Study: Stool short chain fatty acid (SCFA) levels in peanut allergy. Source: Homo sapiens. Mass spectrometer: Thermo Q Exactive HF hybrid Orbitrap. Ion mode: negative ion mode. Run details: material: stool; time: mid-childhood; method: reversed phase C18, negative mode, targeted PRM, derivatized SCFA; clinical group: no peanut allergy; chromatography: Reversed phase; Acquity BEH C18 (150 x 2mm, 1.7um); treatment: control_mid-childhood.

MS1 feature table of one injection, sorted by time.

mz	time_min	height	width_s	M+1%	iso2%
299.1596	10.50	2.9e4	2	-	-
461.1227	10.51	1.1e4	8	-	-
383.1064	10.51	8.3e3	5	-	-
385.9386	10.51	7.6e3	4	-	-
259.9090	10.51	6.7e3	7	-	-
312.8585	10.51	6.6e3	6	-	-
279.1058	10.51	6.4e3	8	-	-
349.1653	10.51	1.1e4	3	-	-
257.1755	10.51	7.0e3	5	-	-
398.8861	10.52	8.1e3	15	-	-
389.8915	10.52	6.7e3	2	-	-
247.8897	10.53	6.5e3	4	-	-
366.8744	10.53	8.8e3	27	-	-
245.1026	10.53	6.8e3	4	-	-
341.1954	10.54	8.4e3	9	-	-
181.9310	10.54	8.1e3	6	-	-
239.1284	10.54	6.9e3	5	-	-
444.8907	10.54	8.1e3	12	-	-
441.0907	10.54	6.8e3	2	-	-
215.1646	10.55	1.4e4	5	-	-
439.0936	10.55	1.3e4	4	-	-
336.8557	10.55	7.8e3	12	-	-
399.1375	10.55	7.8e3	5	-	-
263.8891	10.55	6.8e3	6	-	-
299.1594	10.55	2.3e4	4	-	-
398.1251	10.55	1.9e4	4	-	-
453.0655	10.55	1.0e4	3	-	-
273.9181	10.55	8.0e3	18	-	-
473.1146	10.55	7.7e3	4	-	-
168.8352	10.55	7.3e3	3	-	-
277.9139	10.55	6.4e3	2	-	-
325.2878	10.56	2.2e4	13	-	-
457.1839	10.56	1.7e4	3	-	-
267.1058	10.56	1.3e4	23	-	-
337.2018	10.56	9.3e3	2	-	-
221.9022	10.56	8.5e3	28	-	-
259.1912	10.56	8.0e3	2	-	-
197.8071	10.56	6.7e3	5	-	-
363.8690	10.56	6.5e3	6	-	-
253.9032	10.56	6.6e3	5	-	-
369.1737	10.57	1.7e4	13	-	-
286.9695	10.57	7.5e3	8	-	-
159.1015	10.57	7.1e3	19	-	-
345.1707	10.58	1.0e4	11	-	-
209.9347	10.58	8.4e3	2	-	-
178.8143	10.58	8.1e3	10	-	-
343.1853	10.58	7.1e3	5	-	-
309.8563	10.58	7.0e3	4	-	-
464.8781	10.58	8.6e3	47	-	-
277.1839	10.59	2.5e4	21	-	-
372.1752	10.59	2.1e4	4	-	-
174.9958	10.59	1.2e4	4	-	-
369.1563	10.59	1.1e4	3	-	-
191.0269	10.59	7.1e3	3	-	-
392.8694	10.59	7.1e3	3	-	-
283.1370	10.59	7.1e3	7	-	-
193.9313	10.59	6.9e3	2	-	-
439.1644	10.59	6.7e3	4	-	-
315.8330	10.59	6.6e3	15	-	-
290.1971	10.59	1.3e4	8	-	-
441.1263	10.59	7.0e3	13	-	-
181.9309	10.59	6.5e3	4	-	-
305.1182	10.60	2.2e4	3	-	-
196.9456	10.60	1.1e4	2	-	-
425.1250	10.60	7.5e3	12	-	-
299.1595	10.60	1.9e4	5	-	-
419.0756	10.60	2.1e4	4	-	-
368.0781	10.60	9.1e3	4	-	-
342.8725	10.60	8.6e3	18	-	-
239.9345	10.60	7.5e3	9	-	-
280.9379	10.61	7.1e3	4	-	-
397.2227	10.61	2.7e4	3	-	-
413.0587	10.61	9.7e3	3	-	-
296.1865	10.61	7.9e3	3	-	-
199.0967	10.61	7.7e3	23	-	-
286.9080	10.61	6.9e3	2	-	-
197.9222	10.61	6.4e3	3	-	-
341.0593	10.62	1.4e4	4	-	-
297.0468	10.62	1.2e4	3	-	-
216.8531	10.62	8.0e3	25	-	-
385.9386	10.62	7.9e3	24	-	-
315.0575	10.62	1.3e4	3	-	-
351.2174	10.62	1.2e4	3	-	-
423.1611	10.62	7.2e3	5	-	-
329.2328	10.63	1.1e4	5	-	-
478.1488	10.63	8.5e3	3	-	-
339.1809	10.64	2.1e4	3	-	-
297.1164	10.64	7.1e3	3	-	-
371.1023	10.64	2.2e4	2	-	-
298.0959	10.64	9.1e3	2	-	-
380.9943	10.64	7.2e3	2	-	-
450.1226	10.64	7.0e3	2	-	-
272.8986	10.64	6.8e3	6	-	-
254.9052	10.64	6.6e3	6	-	-
439.0906	10.64	6.4e3	2	-	-
382.1352	10.65	2.5e4	3	-	-
283.1548	10.65	1.5e4	4	-	-
330.1090	10.65	1.0e4	3	-	-
325.1153	10.65	8.9e3	2	-	-
184.8950	10.65	6.4e3	5	-	-
452.1327	10.65	9.8e3	3	-	-
343.1853	10.65	7.5e3	2	-	-
377.1578	10.66	2.7e4	4	26	-
409.1318	10.66	1.1e4	4	-	-
353.1788	10.66	6.6e3	11	-	-
261.1885	10.66	2.5e4	3	-	-
312.1355	10.66	1.8e4	15	-	-
174.9142	10.66	1.5e4	9	-	-
379.1194	10.66	1.2e4	13	-	-
345.1470	10.66	7.7e3	3	-	-
292.9866	10.66	6.9e3	2	-	-
285.2068	10.67	8.5e3	12	-	-
345.9014	10.67	7.9e3	10	-	-
243.9556	10.67	6.6e3	6	-	-
271.1913	10.68	7.6e3	9	-	-
445.1516	10.68	1.5e4	3	-	-
210.0513	10.68	7.5e3	7	-	-
341.1598	10.69	8.1e3	3	-	-
273.9181	10.69	7.6e3	12	-	-
421.1721	10.69	7.1e3	11	-	-
445.1130	10.69	6.6e3	4	-	-
179.9017	10.69	6.6e3	9	-	-
458.8612	10.69	8.4e3	11	-	-
464.8781	10.69	7.9e3	14	-	-
250.1444	10.69	7.7e3	11	-	-
337.1478	10.69	7.0e3	2	-	-
430.9278	10.69	6.8e3	3	-	-
162.9114	10.69	6.7e3	1	-	-
265.9103	10.69	6.5e3	2	-	-
218.0565	10.70	2.2e4	3	-	-
357.1552	10.70	1.9e4	5	-	-
325.0756	10.70	7.7e3	2	-	-
255.1508	10.71	1.4e4	3	-	-
174.9968	10.71	1.3e4	6	-	-
315.8330	10.71	7.1e3	3	-	-
175.8863	10.71	6.7e3	1	-	-
279.1058	10.71	6.5e3	6	-	-
369.9050	10.71	7.5e3	2	-	-
209.9346	10.71	6.8e3	6	-	-
473.1143	10.71	9.2e3	16	-	-
443.1432	10.71	7.5e3	2	-	-
397.0899	10.72	2.3e4	3	-	-
287.2226	10.72	1.2e4	7	-	-
381.1524	10.72	6.8e3	2	-	-
381.1351	10.72	1.9e4	3	-	-
335.1472	10.72	1.3e4	4	-	-
399.1374	10.72	1.1e4	11	-	-
343.1853	10.72	9.3e3	5	-	-
279.0847	10.72	7.6e3	4	-	-
343.1747	10.73	2.4e4	21	-	-
215.1646	10.73	1.3e4	4	-	-
185.1174	10.73	8.7e3	7	-	-
445.1432	10.73	8.5e3	18	-	-
430.8602	10.73	6.9e3	13	-	-
325.0802	10.73	2.6e4	7	20	-
286.0961	10.73	2.4e4	3	-	-
174.9141	10.73	1.5e4	4	-	-
325.2849	10.73	1.1e4	2	-	-
329.0635	10.73	1.1e4	2	-	-
299.1597	10.74	2.1e4	4	-	-
180.9293	10.74	8.5e3	15	-	-
315.1808	10.74	8.8e3	5	-	-
288.0933	10.74	8.8e3	2	-	-
283.1912	10.74	6.8e3	2	-	-
243.9556	10.74	6.7e3	5	-	-
292.8702	10.75	1.0e4	20	-	-
329.2329	10.75	6.8e3	3	-	-
381.1351	10.76	1.9e4	2	-	-
345.2066	10.76	1.3e4	3	-	-
362.8748	10.76	1.1e4	16	-	-
338.1972	10.76	8.5e3	3	-	-
392.8696	10.76	7.8e3	7	-	-
423.1611	10.76	8.2e3	18	-	-
478.1489	10.76	7.7e3	18	-	-
263.8891	10.77	7.4e3	13	-	-
370.1408	10.77	7.2e3	9	-	-
187.0603	10.77	6.4e3	2	-	-
299.1596	10.77	2.1e4	2	-	-
297.1166	10.77	6.6e3	4	-	-
341.1953	10.77	6.4e3	2	-	-
323.1500	10.78	2.5e4	3	-	-
253.9032	10.78	7.7e3	9	-	-
359.1703	10.78	7.3e3	5	-	-
292.9867	10.78	7.2e3	8	-	-
174.9963	10.79	1.5e4	7	-	-
459.8840	10.79	6.5e3	2	-	-
179.9017	10.79	6.4e3	6	-	-
325.2883	10.79	2.6e4	7	20	-
482.2043	10.79	8.1e3	2	-	-
425.1615	10.80	1.4e4	5	-	-
255.0329	10.80	8.5e3	87	-	-
162.9114	10.80	7.4e3	10	-	-
320.8708	10.80	6.5e3	5	-	-
325.1114	10.80	1.1e4	7	-	-
425.1251	10.80	1.0e4	5	-	-
461.1226	10.80	7.8e3	3	-	-
336.8557	10.80	7.1e3	12	-	-
432.8648	10.81	8.0e3	13	-	-
287.1862	10.81	7.5e3	3	-	-
342.8725	10.81	7.5e3	5	-	-
409.1455	10.81	7.4e3	18	-	-
421.1720	10.81	6.4e3	6	-	-
386.1106	10.81	9.4e3	2	-	-
200.1284	10.81	8.0e3	11	-	-
444.8907	10.81	7.7e3	6	-	-
219.8448	10.82	8.0e3	11	-	-
171.8309	10.82	7.1e3	2	-	-
343.0792	10.82	1.6e4	3	-	-
345.9014	10.82	9.1e3	8	-	-
394.1383	10.82	7.3e3	4	-	-
433.1864	10.82	7.0e3	2	-	-
343.1853	10.82	6.5e3	3	-	-
272.0549	10.83	2.1e4	3	-	-
259.8159	10.83	8.2e3	8	-	-
174.0010	10.83	8.1e3	13	-	-
172.8292	10.83	7.3e3	7	-	-
347.0994	10.83	2.5e4	3	-	-
325.0820	10.83	2.1e4	5	-	-
170.8322	10.83	1.4e4	5	-	-
414.9953	10.83	1.1e4	3	-	-
272.8986	10.83	8.3e3	9	-	-
441.1262	10.83	8.1e3	12	-	-
187.8727	10.83	7.9e3	10	-	-
286.9080	10.83	7.8e3	14	-	-
166.0499	10.83	7.8e3	10	-	-
320.9036	10.83	7.4e3	4	-	-
151.0389	10.83	6.9e3	7	-	-
337.1842	10.83	6.6e3	9	-	-
396.9344	10.83	6.5e3	2	-	-
458.8613	10.83	6.4e3	3	-	-
297.2442	10.84	1.9e4	5	-	-
297.0632	10.84	1.6e4	2	-	-
394.9376	10.84	1.2e4	3	-	-
239.1284	10.84	9.6e3	6	-	-
180.9293	10.84	8.1e3	5	-	-
323.9929	10.84	2.8e4	3	-	-
274.0413	10.84	2.1e4	3	-	-
237.9443	10.84	1.3e4	4	-	-
255.1208	10.84	1.2e4	4	-	-
194.9050	10.84	1.2e4	5	-	-
210.0513	10.84	8.1e3	6	-	-
259.1911	10.84	7.2e3	2	-	-
363.8690	10.84	7.1e3	13	-	-
400.9089	10.85	7.8e3	13	-	-
316.8965	10.85	7.1e3	7	-	-
373.1494	10.85	6.4e3	3	-	-
329.1600	10.85	1.8e4	4	-	-
266.9475	10.85	1.3e4	6	-	-
173.9953	10.85	1.2e4	3	-	-
305.1181	10.85	9.9e3	2	-	-
277.9061	10.85	7.6e3	8	-	-
297.0601	10.86	2.4e4	2	-	-
325.0781	10.86	2.3e4	2	-	-
314.1104	10.86	1.6e4	3	-	-
174.9144	10.86	1.2e4	7	-	-
168.8352	10.86	1.1e4	7	-	-
185.0810	10.86	8.1e3	31	-	-
187.9409	10.86	6.9e3	2	-	-
229.1803	10.86	6.9e3	2	-	-
377.1400	10.86	6.5e3	10	-	-
297.2421	10.86	2.7e4	2	-	-
271.1912	10.86	1.8e4	4	-	-
351.1235	10.86	1.5e4	3	-	-
203.0556	10.86	7.5e3	12	-	-
223.9014	10.86	7.2e3	16	-	-
171.8309	10.86	6.6e3	2	-	-
269.1392	10.87	6.8e3	7	-	-
341.1290	10.87	2.4e4	3	-	-
324.1390	10.87	2.1e4	3	-	-
422.1832	10.87	2.1e4	3	-	-
257.1755	10.87	9.4e3	7	-	-
278.1335	10.88	2.3e4	3	-	-
325.2902	10.88	2.0e4	4	23	-
388.8910	10.88	6.4e3	4	-	-
263.8892	10.88	7.6e3	5	-	-
174.9965	10.88	1.1e4	5	-	-
253.9032	10.88	6.9e3	5	-	-
175.8863	10.89	7.8e3	4	-	-
408.1541	10.89	7.2e3	9	-	-
299.1860	10.89	9.1e3	6	-	-
445.1126	10.89	7.9e3	11	-	-
385.8796	10.89	7.2e3	3	-	-
253.1443	10.90	7.7e3	2	-	-
481.1453	10.90	1.9e4	3	-	-
475.1381	10.90	7.1e3	6	-	-
475.1285	10.91	9.7e3	2	-	-
294.9847	10.91	8.9e3	33	-	-
162.8923	10.91	6.6e3	4	-	-
327.1122	10.92	7.0e3	2	-	-
280.9378	10.92	6.6e3	2	-	-
181.0163	10.92	6.3e3	1	-	-
385.1688	10.92	2.7e4	5	-	-
232.0722	10.92	1.0e4	2	-	-
424.1024	10.92	8.3e3	3	-	-
397.1217	10.92	7.9e3	3	-	-
154.9176	10.92	7.6e3	2	-	-
219.9494	10.92	6.9e3	5	-	-
333.1294	10.92	1.1e4	3	-	-
371.1894	10.92	8.4e3	3	-	-
309.8794	10.92	8.1e3	2	-	-
360.8575	10.92	7.5e3	2	-	-
320.9036	10.92	7.3e3	5	-	-
168.8352	10.92	7.1e3	2	-	-
325.2856	10.93	1.6e4	2	-	-
241.8821	10.93	7.4e3	2	-	-
317.8302	10.93	7.3e3	4	-	-
283.0855	10.93	6.6e3	2	-	-
255.1598	10.94	1.5e4	3	-	-
287.1499	10.94	9.4e3	5	-	-
292.9869	10.94	7.3e3	1	-	-
370.1407	10.94	6.6e3	3	-	-
335.0517	10.94	2.9e4	3	-	-
432.8649	10.95	7.8e3	4	-	-
180.8987	10.95	7.7e3	3	-	-
312.8358	10.95	7.4e3	2	-	-
279.1057	10.95	6.4e3	1	-	-
207.0531	10.96	8.5e3	2	-	-
187.0603	10.96	6.9e3	3	-	-
361.0630	10.96	6.8e3	2	-	-
215.0091	10.96	1.5e4	7	-	-
489.0839	10.96	8.0e3	2	-	-
194.9049	10.96	6.8e3	2	-	-
360.1743	10.96	6.4e3	2	-	-
244.0304	10.97	1.2e4	3	-	-
219.8448	10.97	6.6e3	1	-	-
343.1854	10.97	9.7e3	2	-	-
